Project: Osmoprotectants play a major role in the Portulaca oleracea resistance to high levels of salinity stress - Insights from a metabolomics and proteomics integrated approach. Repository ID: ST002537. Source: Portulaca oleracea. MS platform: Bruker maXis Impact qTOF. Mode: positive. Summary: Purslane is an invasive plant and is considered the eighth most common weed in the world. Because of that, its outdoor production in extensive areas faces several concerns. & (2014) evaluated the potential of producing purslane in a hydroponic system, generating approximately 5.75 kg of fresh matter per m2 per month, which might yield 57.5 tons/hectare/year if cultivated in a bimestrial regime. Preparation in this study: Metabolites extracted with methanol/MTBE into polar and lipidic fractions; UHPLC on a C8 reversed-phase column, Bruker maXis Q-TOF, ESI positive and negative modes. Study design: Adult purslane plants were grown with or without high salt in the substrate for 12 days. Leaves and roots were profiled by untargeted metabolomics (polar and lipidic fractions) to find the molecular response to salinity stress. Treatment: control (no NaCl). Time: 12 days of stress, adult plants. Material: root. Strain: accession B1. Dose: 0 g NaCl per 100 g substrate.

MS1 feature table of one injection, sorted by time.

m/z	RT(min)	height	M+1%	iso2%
926.7	17.49	9.2e2	-	-
845.7	17.50	1.8e3	66	-
513.8	17.50	1.0e3	-	-
984.2	17.51	1.1e3	-	-
681.5	17.51	9.7e2	-	-
829.7	17.51	9.5e2	-	-
489.8	17.52	1.2e3	-	-
379.0	17.52	1.1e3	-	-
307.2	17.52	1.6e3	-	-
926.8	17.52	1.4e3	-	-
830.7	17.52	1.0e3	-	-
838.6	17.53	1.0e3	-	-
836.8	17.53	9.4e2	-	-
301.1	17.53	9.2e2	-	-
778.2	17.55	1.2e3	-	-
642.8	17.55	9.1e2	-	-
372.3	17.56	1.7e3	-	-
362.9	17.56	1.1e3	-	-
758.2	17.56	8.8e2	-	-
700.6	17.56	8.2e2	-	-
926.7	17.57	1.4e3	-	-
836.7	17.57	1.1e3	70	-
897.1	17.57	8.2e2	-	-
285.0	17.58	1.4e3	-	-
947.7	17.58	8.7e2	-	-
897.7	17.59	1.7e3	-	-
293.2	17.59	1.4e3	-	-
829.7	17.59	9.6e2	-	-
751.5	17.59	9.4e2	-	-
294.9	17.60	2.2e3	-	-
809.6	17.60	8.2e2	-	-
826.8	17.61	1.1e3	-	-
723.0	17.61	1.0e3	-	-
327.0	17.62	1.3e3	-	-
587.4	17.62	1.2e3	-	-
925.7	17.62	1.2e3	-	-
327.2	17.62	1.1e3	-	-
758.9	17.62	9.4e2	-	-
397.4	17.62	1.0e3	-	-
1012.7	17.62	8.7e2	-	-
